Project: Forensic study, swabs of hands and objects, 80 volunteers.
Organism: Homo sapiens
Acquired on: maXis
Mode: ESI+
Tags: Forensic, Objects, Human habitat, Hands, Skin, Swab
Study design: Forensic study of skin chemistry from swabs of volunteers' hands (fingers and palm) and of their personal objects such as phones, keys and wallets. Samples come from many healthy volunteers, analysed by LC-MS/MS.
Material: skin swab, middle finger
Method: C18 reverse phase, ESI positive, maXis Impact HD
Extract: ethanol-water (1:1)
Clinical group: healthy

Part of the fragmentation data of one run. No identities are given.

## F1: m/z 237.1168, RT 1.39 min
-----
93.068:100
170.075:90
216.200:89
179.076:88
166.086:82
237.113:82
123.116:81
95.087:72
121.082:68
233.926:62
-----

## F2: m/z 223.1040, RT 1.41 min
-----
159.025:100
108.054:99
154.943:96
159.060:96
120.082:94
183.993:87
204.095:85
170.106:83
166.083:80
176.114:80
-----

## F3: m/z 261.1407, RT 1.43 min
-----
261.143:100
132.101:54
86.094:37
200.004:31
203.029:29
151.117:29
251.130:28
101.061:27
198.114:27
243.035:26
-----

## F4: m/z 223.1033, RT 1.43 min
-----
99.037:100
144.037:95
166.086:87
177.979:84
120.081:79
207.109:73
99.120:72
211.058:72
212.084:71
113.962:66
-----

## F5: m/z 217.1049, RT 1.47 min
-----
217.105:100
171.106:73
118.082:72
144.082:65
180.993:64
186.851:62
193.123:54
199.090:52
173.093:51
125.100:50
-----

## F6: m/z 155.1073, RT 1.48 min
-----
127.558:100
136.072:83
110.089:61
109.101:57
99.231:44
-----

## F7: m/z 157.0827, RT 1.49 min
-----
157.085:100
110.079:23
106.993:18
146.040:16
95.971:16
129.014:15
79.048:15
125.003:13
113.988:12
151.976:10
-----

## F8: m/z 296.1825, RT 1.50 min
-----
183.099:100
254.132:31
195.170:31
212.058:31
232.093:31
136.074:30
225.145:29
226.112:26
130.995:26
151.077:26
-----

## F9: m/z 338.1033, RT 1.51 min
-----
338.108:100
205.092:80
268.068:60
188.082:58
336.184:53
183.101:52
225.118:52
261.081:51
201.119:50
320.292:44
-----

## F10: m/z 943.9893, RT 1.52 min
-----
759.988:100
774.619:83
824.094:71
552.552:69
814.132:64
817.010:64
498.553:63
416.195:60
688.114:59
704.068:52
-----

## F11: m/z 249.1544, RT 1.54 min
-----
136.072:100
133.970:25
114.058:23
143.105:23
203.060:20
137.075:19
154.082:18
230.990:18
249.157:16
95.083:16
-----

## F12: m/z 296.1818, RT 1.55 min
-----
183.099:100
181.082:29
184.090:27
231.080:25
221.071:24
120.076:24
175.097:22
249.081:21
149.137:21
267.018:20
-----

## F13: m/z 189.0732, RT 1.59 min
-----
118.062:100
143.994:77
146.057:66
142.092:64
176.124:62
126.006:58
178.077:58
179.083:58
186.854:55
165.980:49
-----

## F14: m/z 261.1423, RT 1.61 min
-----
132.099:100
198.119:36
165.088:32
143.991:31
217.052:30
224.096:30
233.068:30
221.059:28
125.089:27
204.053:27
-----

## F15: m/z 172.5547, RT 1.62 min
-----
150.014:100
114.092:83
151.068:61
116.090:61
154.965:61
84.970:57
114.058:47
115.100:42
137.054:38
131.998:37
-----

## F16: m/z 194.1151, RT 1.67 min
-----
194.113:100
182.073:75
130.977:65
123.078:62
111.044:54
139.984:49
151.073:49
121.987:48
136.074:48
175.058:44
-----

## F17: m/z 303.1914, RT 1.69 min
-----
245.068:100
264.086:97
114.049:83
199.069:82
126.098:78
102.097:72
246.149:72
152.029:70
231.053:67
244.907:67
-----

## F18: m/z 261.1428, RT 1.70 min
-----
261.141:100
132.099:83
86.093:56
213.096:51
244.118:46
198.116:42
213.970:42
120.082:39
246.112:37
234.136:35
-----

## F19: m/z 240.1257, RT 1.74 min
-----
218.034:100
159.095:97
163.115:97
135.081:92
95.087:88
217.060:88
123.118:87
85.102:86
159.075:86
219.030:84
-----

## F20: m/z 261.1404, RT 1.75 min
-----
261.138:100
132.102:97
130.048:56
185.132:39
186.061:37
86.095:36
205.062:35
198.111:34
151.060:32
203.033:31
-----

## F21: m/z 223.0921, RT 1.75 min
-----
223.093:100
158.960:32
194.038:31
188.120:28
181.124:27
95.083:26
183.091:26
160.991:25
182.983:25
205.111:25
-----

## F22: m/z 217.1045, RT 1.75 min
-----
217.104:100
155.104:32
190.006:29
99.043:26
193.106:26
183.101:22
189.116:22
181.116:22
200.071:20
178.996:19
-----

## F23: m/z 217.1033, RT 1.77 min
-----
217.105:100
118.837:34
195.042:33
116.039:31
183.107:29
125.098:28
176.938:27
207.074:27
143.996:25
111.080:24
-----

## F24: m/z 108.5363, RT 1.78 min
-----
98.509:100
97.512:27
96.008:20
98.816:12
99.084:6
-----

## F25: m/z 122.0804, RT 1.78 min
-----
88.023:100
111.040:97
79.022:95
102.037:94
122.079:82
97.029:81
76.055:79
104.065:53
104.079:49
81.934:19
-----

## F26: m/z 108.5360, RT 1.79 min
-----
87.004:100
96.012:91
95.008:87
106.033:84
-----

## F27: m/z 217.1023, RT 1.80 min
-----
183.103:100
201.110:100
144.079:96
84.963:57
207.131:57
129.980:56
197.996:55
181.049:50
101.057:50
173.085:49
-----

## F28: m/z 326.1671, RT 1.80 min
-----
156.079:100
326.172:64
324.142:51
114.094:51
213.110:49
196.093:45
284.143:45
97.067:45
110.072:44
213.041:41
-----

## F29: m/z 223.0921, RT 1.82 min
-----
223.096:100
159.972:60
115.077:52
179.118:52
161.052:48
113.969:47
163.104:44
215.059:44
172.028:38
211.075:37
-----

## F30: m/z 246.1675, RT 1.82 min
-----
132.027:100
167.079:64
155.119:56
187.100:54
201.074:53
221.065:52
200.125:51
229.147:51
227.160:49
87.100:47
-----

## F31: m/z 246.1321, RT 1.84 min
-----
132.030:100
127.073:36
132.106:32
85.030:29
188.095:27
218.069:27
114.096:25
169.045:25
223.165:25
200.133:24
-----

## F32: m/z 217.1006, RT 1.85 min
-----
183.098:100
115.077:82
155.072:74
131.973:66
171.038:61
81.069:58
196.035:56
178.998:55
144.082:54
198.019:52
-----

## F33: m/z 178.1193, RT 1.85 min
-----
178.120:100
163.033:34
141.093:28
164.989:28
97.027:27
119.050:27
126.963:25
165.037:23
137.071:23
161.984:22
-----

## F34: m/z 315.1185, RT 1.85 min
-----
149.059:100
105.030:34
304.909:25
262.077:23
189.048:20
197.088:16
169.146:16
269.072:15
121.099:15
221.080:15
-----

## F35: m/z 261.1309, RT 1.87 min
-----
261.127:100
132.067:33
191.035:32
194.873:30
132.098:29
133.104:29
203.026:29
216.104:28
227.094:28
242.793:27
-----

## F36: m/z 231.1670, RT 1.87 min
-----
132.099:100
216.057:67
231.171:65
213.044:58
187.074:53
175.118:51
153.051:49
115.113:47
135.083:42
194.133:42
-----

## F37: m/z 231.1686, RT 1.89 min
-----
193.122:100
121.060:97
109.099:86
123.118:83
192.086:80
111.040:75
196.129:70
168.064:69
169.123:69
180.053:68
-----

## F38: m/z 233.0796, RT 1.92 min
-----
233.077:100
129.069:55
196.132:48
175.029:47
211.136:47
139.072:42
159.098:42
134.055:41
179.057:41
207.034:40
-----

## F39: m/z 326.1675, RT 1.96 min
-----
326.171:100
280.165:43
265.146:20
84.979:19
281.171:18
186.998:17
135.037:16
95.058:15
155.188:15
121.095:15
-----

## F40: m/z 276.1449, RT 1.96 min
-----
162.038:100
116.033:30
123.080:22
143.072:17
169.045:17
276.143:17
252.995:16
259.125:16
85.041:16
206.096:16
-----

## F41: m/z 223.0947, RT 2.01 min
-----
223.095:100
159.986:27
177.078:23
169.081:22
207.137:21
95.087:20
153.016:20
181.092:20
165.101:19
183.112:18
-----

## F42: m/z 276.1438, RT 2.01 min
-----
162.040:100
116.040:45
215.999:41
273.919:39
218.069:38
257.228:38
221.023:38
89.056:37
233.070:36
221.056:35
-----

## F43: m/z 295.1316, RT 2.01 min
-----
295.129:100
121.088:82
182.081:81
186.094:76
254.100:73
155.109:72
145.014:71
166.116:71
166.087:69
217.040:68
-----

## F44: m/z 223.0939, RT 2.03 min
-----
223.096:100
201.909:22
201.135:20
215.137:19
95.064:18
207.142:18
211.049:17
141.971:17
180.943:16
188.106:16
-----

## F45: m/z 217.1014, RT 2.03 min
-----
217.105:100
183.100:51
114.028:41
173.111:40
172.038:40
100.072:38
176.927:34
195.009:34
155.064:32
145.082:32
-----

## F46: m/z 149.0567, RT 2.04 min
-----
87.051:100
147.041:95
130.012:93
126.974:88
90.984:85
125.042:84
146.033:84
99.005:75
139.009:72
132.005:63
-----

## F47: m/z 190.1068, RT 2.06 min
-----
167.978:100
144.095:89
190.110:54
105.071:49
143.072:43
167.953:43
143.951:43
162.002:43
163.844:39
145.095:38
-----

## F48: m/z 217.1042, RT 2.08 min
-----
217.102:100
183.099:53
184.111:46
199.089:32
193.084:28
199.131:28
165.011:28
124.084:25
173.132:25
182.086:23
-----

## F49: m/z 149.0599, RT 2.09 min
-----
149.060:100
132.004:44
129.014:42
108.910:41
132.097:38
89.905:34
84.955:31
107.079:28
89.937:26
124.132:26
-----

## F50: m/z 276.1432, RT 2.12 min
-----
162.041:100
276.144:89
202.042:40
116.037:34
98.025:32
191.062:31
230.081:31
171.111:31
230.138:30
183.080:29
-----

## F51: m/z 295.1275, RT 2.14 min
-----
295.131:100
120.081:47
144.894:29
150.119:24
136.082:21
200.032:21
245.072:21
261.113:21
102.053:20
107.055:20
-----

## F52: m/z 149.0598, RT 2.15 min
-----
98.007:100
149.061:86
138.043:77
132.005:63
119.088:56
130.005:43
140.945:10
-----

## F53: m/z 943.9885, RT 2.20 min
-----
341.104:100
327.199:98
558.019:98
492.006:87
235.092:84
746.756:80
553.276:77
828.785:77
659.043:72
508.971:70
-----

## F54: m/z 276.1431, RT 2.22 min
-----
116.033:100
259.106:38
195.077:37
109.067:33
136.067:32
180.109:32
111.090:31
166.086:31
239.130:31
130.060:30
-----

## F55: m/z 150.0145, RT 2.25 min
-----
150.011:100
131.997:30
139.030:28
146.026:25
132.010:23
132.119:23
133.003:22
116.034:20
107.083:19
111.027:19
-----

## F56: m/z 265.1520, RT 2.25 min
-----
249.077:100
219.056:97
208.091:94
93.078:90
153.092:83
104.877:79
125.926:78
166.093:77
201.023:77
123.078:76
-----

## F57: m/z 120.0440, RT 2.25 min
-----
84.959:100
106.533:52
109.955:51
108.532:49
107.510:48
-----

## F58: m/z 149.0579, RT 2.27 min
-----
101.025:100
149.059:94
88.016:81
84.962:78
108.087:77
122.017:72
105.030:64
132.012:59
-----

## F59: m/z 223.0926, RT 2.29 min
-----
223.094:100
204.075:19
177.123:18
202.061:18
140.042:18
123.027:15
131.002:14
181.076:14
175.036:12
163.981:12
-----

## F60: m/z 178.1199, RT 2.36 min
-----
178.120:100
119.008:61
161.120:48
143.994:47
168.056:45
149.056:43
106.993:41
117.993:41
132.003:38
158.955:37
-----

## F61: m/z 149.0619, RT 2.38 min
-----
149.062:100
137.033:55
132.000:51
125.098:47
104.997:35
122.031:23
-----

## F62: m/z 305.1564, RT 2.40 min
-----
305.153:100
190.038:66
153.102:65
222.038:51
187.104:50
263.073:49
182.057:47
77.963:46
246.090:45
138.055:45
-----

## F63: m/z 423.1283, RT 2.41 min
-----
291.086:100
243.115:66
336.100:50
203.074:46
251.140:46
399.268:46
314.040:43
153.056:41
139.035:40
197.169:39
-----

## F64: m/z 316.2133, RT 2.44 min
-----
149.057:100
316.213:71
201.124:51
105.036:48
173.069:47
121.066:45
150.057:45
197.965:45
185.078:45
123.118:44
-----

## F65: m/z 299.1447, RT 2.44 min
-----
283.173:100
257.244:87
299.146:74
266.025:69
267.100:68
272.066:67
200.133:65
168.051:63
228.155:62
164.144:59
-----

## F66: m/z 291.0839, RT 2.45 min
-----
139.038:100
123.045:80
221.081:62
132.108:59
161.057:59
253.137:55
175.139:53
159.120:51
206.002:51
191.970:50
-----

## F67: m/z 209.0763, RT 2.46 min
-----
209.078:100
199.080:46
154.033:37
184.117:36
167.948:35
127.984:29
99.039:28
105.033:28
149.063:27
127.109:27
-----

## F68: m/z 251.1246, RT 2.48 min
-----
251.123:100
196.057:40
177.091:38
157.021:38
192.108:32
204.931:31
191.065:28
202.064:28
215.158:27
233.106:27
-----

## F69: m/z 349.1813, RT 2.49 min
-----
349.179:100
185.080:96
162.042:51
186.089:49
347.208:44
182.078:37
172.004:36
214.118:36
255.252:35
243.013:33
-----

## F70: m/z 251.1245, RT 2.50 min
-----
251.123:100
249.115:48
235.120:46
211.130:42
90.046:41
231.070:40
139.035:38
187.112:38
221.059:38
238.064:38
-----

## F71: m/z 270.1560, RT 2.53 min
-----
197.104:100
198.109:38
171.070:28
110.072:27
125.040:25
250.092:23
203.060:23
169.133:23
127.088:22
150.090:22
-----

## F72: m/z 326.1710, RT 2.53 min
-----
280.169:100
262.148:89
224.087:86
133.088:75
168.082:75
211.052:75
264.128:73
307.111:73
324.153:72
138.139:70
-----

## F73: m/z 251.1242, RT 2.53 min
-----
251.123:100
206.088:21
207.063:21
187.074:19
182.073:18
175.107:18
214.092:18
175.063:17
211.012:17
164.124:16
-----

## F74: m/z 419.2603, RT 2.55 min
-----
210.133:100
211.134:20
193.132:17
110.055:10
164.087:9
211.165:8
188.835:8
212.130:7
201.144:6
203.060:6
-----

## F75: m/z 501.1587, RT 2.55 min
-----
501.156:100
385.038:25
459.141:24
385.214:23
499.197:23
213.104:23
197.110:23
263.992:23
498.580:23
273.100:21
-----

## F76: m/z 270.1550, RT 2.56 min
-----
246.171:100
262.129:99
197.101:90
98.035:86
182.954:86
209.120:86
211.099:86
188.079:82
210.063:81
101.059:80
-----

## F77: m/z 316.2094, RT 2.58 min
-----
316.208:100
102.090:51
281.102:33
195.061:31
197.083:27
182.061:24
181.047:23
256.135:22
201.119:22
286.873:22
-----

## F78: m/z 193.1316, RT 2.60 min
-----
165.095:100
169.990:88
124.015:85
118.045:82
143.996:79
84.076:75
178.106:75
180.077:70
170.789:68
135.079:67
-----

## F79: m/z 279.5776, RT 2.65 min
-----
268.072:100
120.081:91
185.076:67
139.054:60
263.088:59
260.975:48
188.084:46
232.066:46
147.044:43
99.043:41
-----

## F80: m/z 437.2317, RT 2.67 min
-----
437.234:100
210.134:33
211.140:17
167.072:11
195.123:11
201.020:11
156.076:10
161.090:9
388.126:9
286.184:9
-----

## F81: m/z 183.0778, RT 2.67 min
-----
183.075:100
141.956:91
146.050:67
120.086:65
160.062:63
95.083:61
162.060:61
123.113:60
159.088:60
168.062:60
-----

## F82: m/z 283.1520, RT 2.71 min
-----
167.066:100
249.150:94
247.130:86
249.124:68
205.971:67
267.168:66
97.029:62
106.143:62
185.127:62
99.041:58
-----

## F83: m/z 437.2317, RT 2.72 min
-----
437.235:100
210.133:31
435.283:11
435.226:11
251.120:10
435.200:10
185.041:9
193.129:9
167.065:9
241.138:9
-----

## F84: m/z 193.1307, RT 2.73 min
-----
137.078:100
164.092:99
110.058:64
193.132:62
111.069:59
150.076:52
147.063:48
107.050:43
164.025:42
135.044:40
-----

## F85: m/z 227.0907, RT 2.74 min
-----
105.032:100
166.129:69
181.051:68
137.140:62
180.148:61
173.079:58
149.068:57
114.085:55
216.069:54
191.103:52
-----

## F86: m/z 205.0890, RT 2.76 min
-----
205.088:100
183.078:28
166.083:15
140.143:15
123.080:15
187.021:15
193.067:15
160.082:14
143.103:13
175.118:13
-----

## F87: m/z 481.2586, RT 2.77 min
-----
481.263:100
283.155:30
348.074:15
249.105:14
463.239:14
235.034:13
181.055:12
137.062:12
271.110:12
323.144:12
-----

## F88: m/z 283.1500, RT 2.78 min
-----
283.150:100
265.143:33
281.141:21
239.180:15
97.102:15
172.063:12
222.142:12
236.090:12
111.050:11
151.077:11
-----

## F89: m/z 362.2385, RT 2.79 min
-----
362.238:100
347.196:27
88.046:23
329.092:20
142.099:18
215.062:18
274.077:17
193.076:17
299.095:16
251.108:16
-----

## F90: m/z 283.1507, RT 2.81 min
-----
283.153:100
265.144:35
115.087:22
233.073:16
156.068:16
227.069:15
273.091:13
169.058:13
248.249:13
111.036:13
-----

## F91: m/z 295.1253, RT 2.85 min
-----
295.122:100
277.113:77
279.129:44
293.155:42
278.119:38
215.117:38
120.077:35
155.094:32
213.071:30
230.077:30
-----

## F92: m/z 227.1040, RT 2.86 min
-----
209.151:100
171.048:49
100.034:48
166.139:48
135.122:42
183.098:42
193.147:40
124.888:40
181.119:39
156.073:38
-----

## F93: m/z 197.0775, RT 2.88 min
-----
197.078:100
176.026:38
129.098:36
129.066:33
133.099:33
181.046:33
81.070:32
131.996:32
184.076:31
97.066:28
-----

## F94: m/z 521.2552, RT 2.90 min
-----
521.257:100
503.305:12
133.083:11
271.112:8
504.304:7
265.164:6
307.147:6
177.113:5
460.290:5
459.286:5
-----

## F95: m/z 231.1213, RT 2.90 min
-----
213.112:100
175.099:91
121.064:80
167.122:77
197.155:71
151.068:67
117.054:66
139.072:66
222.080:65
201.091:64
-----

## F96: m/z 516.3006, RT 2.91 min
-----
516.301:100
499.274:92
111.046:87
271.110:48
133.081:47
313.100:44
299.125:42
239.154:41
267.154:40
385.865:38
-----

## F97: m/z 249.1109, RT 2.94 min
-----
249.112:100
187.073:17
157.062:16
142.073:15
185.051:11
159.077:11
193.087:10
161.101:10
175.067:10
160.079:10
-----

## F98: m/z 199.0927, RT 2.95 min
-----
167.038:100
140.048:56
155.067:54
123.045:53
133.051:53
93.072:52
183.096:52
121.064:50
179.070:49
153.964:48
-----

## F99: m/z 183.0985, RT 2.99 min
-----
183.101:100
121.068:76
122.068:64
165.087:57
97.969:55
116.007:51
153.068:45
154.063:42
93.072:39
155.049:39
-----

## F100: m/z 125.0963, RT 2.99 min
-----
97.102:100
97.120:65
107.085:57
-----

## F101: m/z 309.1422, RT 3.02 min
-----
309.142:100
139.049:22
258.108:12
99.079:12
222.068:10
182.072:10
200.063:10
292.127:10
275.230:9
167.071:9
-----

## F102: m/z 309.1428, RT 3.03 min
-----
309.144:100
139.051:25
215.111:8
181.049:8
111.046:6
283.192:6
86.097:6
241.122:6
246.140:6
305.079:6
-----

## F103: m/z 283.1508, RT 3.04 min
-----
123.043:100
167.099:67
281.130:55
283.151:53
121.101:52
182.054:50
99.045:47
233.076:47
223.135:46
144.077:45
-----

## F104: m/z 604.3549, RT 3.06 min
-----
604.351:100
133.086:60
587.323:46
89.061:43
588.334:27
285.202:17
155.071:17
191.067:16
122.088:16
568.363:16
-----

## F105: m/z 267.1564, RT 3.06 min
-----
267.156:100
249.107:88
159.083:33
199.070:30
187.077:24
181.087:19
208.128:19
243.890:19
153.100:19
192.987:19
-----

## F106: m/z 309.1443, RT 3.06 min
-----
309.145:100
307.155:55
275.157:39
211.173:38
192.066:31
181.047:29
277.070:29
293.171:29
121.037:27
139.048:27
-----

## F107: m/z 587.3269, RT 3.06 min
-----
587.321:100
585.281:62
323.146:49
410.793:36
543.288:29
261.129:27
313.142:26
343.738:26
353.215:26
279.112:25
-----

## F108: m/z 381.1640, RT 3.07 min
-----
381.170:100
363.157:84
345.141:35
137.067:30
193.084:27
223.091:27
226.055:27
130.093:26
305.187:26
166.095:26
-----

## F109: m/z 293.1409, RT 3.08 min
-----
293.143:100
161.063:30
205.091:21
243.053:19
272.126:19
141.976:19
177.065:18
107.063:17
260.095:17
183.074:17
-----

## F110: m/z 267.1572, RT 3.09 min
-----
249.111:100
267.158:51
249.151:30
231.095:21
145.104:20
131.093:18
231.130:18
236.056:18
223.140:15
180.045:15
-----

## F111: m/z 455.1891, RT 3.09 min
-----
239.089:100
437.176:12
239.143:11
240.088:11
453.232:8
317.073:8
199.097:7
448.689:7
215.027:7
277.153:7
-----

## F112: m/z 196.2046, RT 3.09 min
-----
196.205:100
179.112:19
181.057:14
151.104:14
153.056:13
95.050:12
109.063:11
137.064:11
109.105:11
179.064:11
-----

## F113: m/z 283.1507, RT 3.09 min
-----
181.048:100
265.145:74
283.151:51
247.137:48
123.043:40
263.047:40
241.070:38
270.051:38
182.083:37
228.179:37
-----

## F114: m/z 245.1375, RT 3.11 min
-----
245.137:100
189.113:32
171.104:29
97.100:28
125.098:25
111.044:21
122.031:21
227.128:21
187.069:20
215.085:20
-----

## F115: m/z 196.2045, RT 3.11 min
-----
196.208:100
114.127:21
186.156:11
103.051:11
194.083:11
143.048:11
172.108:10
155.104:9
177.057:9
184.084:9
-----

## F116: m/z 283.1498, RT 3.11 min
-----
283.146:100
267.169:98
181.049:93
265.141:93
182.053:90
97.059:80
195.050:79
264.154:77
177.086:76
210.152:73
-----

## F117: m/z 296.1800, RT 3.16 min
-----
139.047:100
133.085:82
177.110:63
249.149:46
102.071:38
123.122:38
89.058:37
155.103:37
211.095:35
239.090:35
-----

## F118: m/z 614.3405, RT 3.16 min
-----
614.340:100
309.145:17
267.149:15
611.325:12
367.177:9
246.114:8
196.101:8
287.058:8
354.127:8
174.999:8
-----
